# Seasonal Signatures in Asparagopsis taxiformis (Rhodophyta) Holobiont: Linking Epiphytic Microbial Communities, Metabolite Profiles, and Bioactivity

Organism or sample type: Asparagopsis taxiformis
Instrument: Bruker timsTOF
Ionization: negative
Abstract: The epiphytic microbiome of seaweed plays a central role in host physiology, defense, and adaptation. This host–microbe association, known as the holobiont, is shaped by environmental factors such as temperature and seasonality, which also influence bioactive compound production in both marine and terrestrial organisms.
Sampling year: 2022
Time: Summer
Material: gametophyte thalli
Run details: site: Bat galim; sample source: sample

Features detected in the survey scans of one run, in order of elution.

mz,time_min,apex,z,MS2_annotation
180.9180,0.56,4.1e3,-,
120.9095,0.56,3.7e3,-,
463.0794,0.56,3.6e3,-,
509.0499,0.56,3.3e3,-,
200.8383,0.56,3.2e3,-,
201.0257,0.59,4.3e5,1,
359.0152,0.59,4.6e4,1,
187.0101,0.59,3.8e4,1,
159.0150,0.59,2.9e4,1,
157.0358,0.59,2.2e4,1,
301.0271,0.59,1.5e4,-,
329.0220,0.59,1.1e4,1,
351.0616,0.59,8.4e3,-,
501.0268,0.59,7.1e3,1,
302.0285,0.59,5.6e3,-,
303.0251,0.59,4.7e3,-,
118.9114,0.59,3.6e3,-,
217.0034,0.62,2.8e5,1,
202.9876,0.62,2.9e4,-,
143.0203,0.62,2.0e4,1,
317.0047,0.62,1.3e4,1,
374.9927,0.62,1.2e4,1,
344.9997,0.62,9.8e3,-,
296.6881,0.62,6.6e3,-,
332.9823,0.62,4.5e3,-,
275.0749,0.62,3.5e3,-,
284.9925,0.62,3.3e3,-,
174.9927,0.65,4.3e4,1,
132.9821,0.65,6.2e3,-,
220.9963,0.65,6.2e3,-,
160.9770,0.65,4.5e3,-,
302.9893,0.65,4.0e3,-,
158.9977,0.65,3.2e3,-,
173.0135,0.68,8.4e3,-,
140.9194,0.72,3.9e3,-,
142.9175,0.74,4.1e3,-,
168.9467,0.77,3.5e3,-,
141.0170,2.73,5.5e3,-,
288.8875,4.01,3.9e3,-,
394.8514,4.36,4.7e3,-,
194.9061,4.38,3.7e3,-,
222.9152,4.41,6.3e3,-,
328.8801,4.77,5.0e3,-,
414.7234,4.98,8.3e3,-,
416.7211,4.98,4.2e3,-,
146.9493,5.00,1.2e4,-,
412.7257,5.00,7.8e3,-,
148.9462,5.00,4.1e3,-,
178.0430,5.05,3.5e3,-,
221.0673,5.22,4.0e3,-,
240.0790,5.22,3.4e3,-,
261.0600,5.31,3.4e3,-,
239.0779,5.33,2.0e4,-,
418.2000,5.43,1.3e5,1,
440.1820,5.43,7.1e3,1,
157.1237,5.44,6.2e3,-,
293.1763,5.49,1.2e5,1,C17H25O4-
236.1057,5.49,4.3e4,1,
221.1548,5.49,2.5e4,1,
220.1472,5.49,1.1e4,-,
315.1580,5.49,8.3e3,-,
355.1508,5.49,4.0e3,-,
309.1716,5.55,3.3e3,-,
540.5807,5.63,6.9e3,-,
538.5827,5.63,4.4e3,-,
494.5927,5.65,6.5e3,-,
492.5943,5.65,6.0e3,-,
542.5790,5.65,4.5e3,-,
490.5970,5.65,3.4e3,-,
144.9757,5.73,3.9e3,-,
100.9858,5.92,4.0e3,-,
206.9503,5.99,1.1e4,-,
162.9602,6.06,3.1e3,-,
171.1391,6.08,6.2e3,-,
294.9043,6.11,1.1e4,-,
209.1547,6.11,4.1e3,-,
499.2225,6.13,4.1e3,-,
350.8709,6.16,3.2e3,-,
206.1552,6.23,5.8e3,-,
440.8610,6.25,4.5e3,-,
312.9146,6.27,5.7e3,-,
235.1217,6.29,3.1e4,1,
221.1549,6.29,1.9e4,1,
116.9286,6.29,1.7e4,-,
334.8968,6.29,1.3e4,-,
292.1924,6.29,1.1e4,-,C17H26NO3-
352.2137,6.29,3.3e3,-,
122.9677,6.31,8.8e3,-,
188.9396,6.33,2.5e4,-,
204.9136,6.38,3.8e3,-,
228.9322,6.40,1.4e4,-,
400.8686,6.40,1.0e4,-,
140.9783,6.45,3.6e3,-,
277.1846,6.50,1.2e4,1,
364.2167,6.54,3.2e3,-,
323.2238,6.56,3.9e3,-,
271.2284,6.58,3.6e3,-,
527.2541,6.60,2.0e5,1,
549.2362,6.60,3.0e4,1,
571.2178,6.60,1.8e4,1,
611.2109,6.60,1.1e4,1,
677.1823,6.60,7.1e3,-,
609.2575,6.60,3.9e3,-,
631.2381,6.60,3.5e3,-,
115.0403,6.63,5.2e3,-,
445.1871,6.66,6.2e4,1,
367.2164,6.66,3.3e4,1,
265.1087,6.66,1.9e4,1,
771.3389,6.66,1.7e4,1,
455.2421,6.66,1.6e4,1,C20H40O9P-
145.0507,6.66,1.1e4,-,
425.1582,6.66,7.9e3,-,
297.1538,6.66,6.8e3,-,
431.1716,6.66,6.2e3,-,
385.1660,6.66,5.1e3,-,
421.1425,6.66,4.7e3,-,
371.0731,6.66,4.4e3,-,
265.1482,6.68,4.9e4,1,
337.2059,6.72,2.9e4,1,
601.2694,6.72,5.9e3,1,
291.2004,6.74,8.1e3,1,
553.2691,6.76,8.8e3,1,
400.8684,6.76,6.2e3,-,
711.1915,6.78,9.6e3,1,
378.2322,6.78,7.9e3,-,
349.1027,6.82,3.4e3,-,
541.2699,6.83,5.6e3,-,
639.1811,6.83,3.3e3,-,
594.9647,6.85,5.6e3,-,
325.1848,6.87,1.1e4,1,
311.1692,6.89,2.0e4,1,
408.2431,6.89,9.2e3,-,
270.1415,6.89,5.3e3,-,
395.2209,6.91,9.8e3,1,
449.2697,6.91,6.5e3,-,
351.2217,6.93,1.2e5,1,
625.3453,6.93,1.5e4,1,
373.2033,6.93,8.4e3,-,
685.3661,6.93,7.8e3,-,
413.1960,6.93,5.4e3,-,
479.1682,6.93,3.9e3,-,
309.1746,6.95,8.0e3,-,
603.2853,6.95,7.3e3,-,
647.3270,6.95,5.7e3,-,
297.2442,6.98,3.7e4,1,
381.2326,6.98,2.0e4,1,
469.2368,6.98,5.7e3,-,
305.2166,7.00,4.7e3,-,
445.2367,7.00,3.5e3,-,
392.2481,7.03,3.2e4,1,
699.3610,7.03,7.6e3,-,
759.3821,7.03,5.6e3,-,
199.1707,7.06,3.8e4,-,
481.2579,7.06,1.2e4,-,
421.2369,7.06,5.6e3,-,
655.2129,7.06,3.4e3,-,
579.1601,7.06,3.2e3,-,
555.2855,7.08,7.7e5,1,
277.1491,7.08,6.8e4,2,
577.2676,7.08,5.3e4,1,
599.2496,7.08,2.4e4,1,
278.1489,7.08,1.0e4,-,
637.2879,7.08,7.3e3,1,
353.2016,7.08,4.4e3,-,
659.2709,7.08,4.4e3,1,
761.2076,7.08,3.6e3,1,
639.2424,7.11,1.1e4,1,
705.2138,7.11,5.2e3,-,
409.2364,7.11,3.3e3,-,
271.2286,7.13,4.1e3,-,
483.2733,7.15,7.3e4,1,LPG 16:0; C22H45O9P [M-H]-
325.1848,7.15,2.1e4,1,
505.2551,7.15,9.5e3,-,
527.2370,7.15,5.0e3,-,
576.1867,7.15,5.0e3,-,
312.2550,7.15,3.4e3,-,
395.2477,7.17,6.5e3,-,
418.2640,7.17,3.4e3,-,
567.2300,7.17,3.3e3,-,
293.1791,7.19,1.6e4,1,
400.8685,7.19,3.5e3,-,
581.3015,7.19,3.5e3,-,
515.2179,7.19,3.2e3,-,
421.2271,7.22,1.8e4,1,
447.2516,7.22,4.7e3,-,
493.2338,7.22,3.8e3,-,
739.2239,7.22,3.4e3,-,
365.2370,7.24,3.4e4,1,
471.2523,7.24,2.3e4,1,
284.1565,7.24,5.4e3,-,
385.2599,7.24,3.6e3,-,
188.9396,7.26,1.6e4,-,
667.2121,7.26,8.5e3,1,
629.1753,7.26,6.5e3,1,
509.2894,7.28,8.5e3,1,
334.8969,7.28,5.3e3,-,
406.2635,7.28,5.2e3,-,
206.9502,7.30,6.2e3,-,
395.2568,7.30,6.1e3,-,
497.2889,7.30,3.7e3,-,
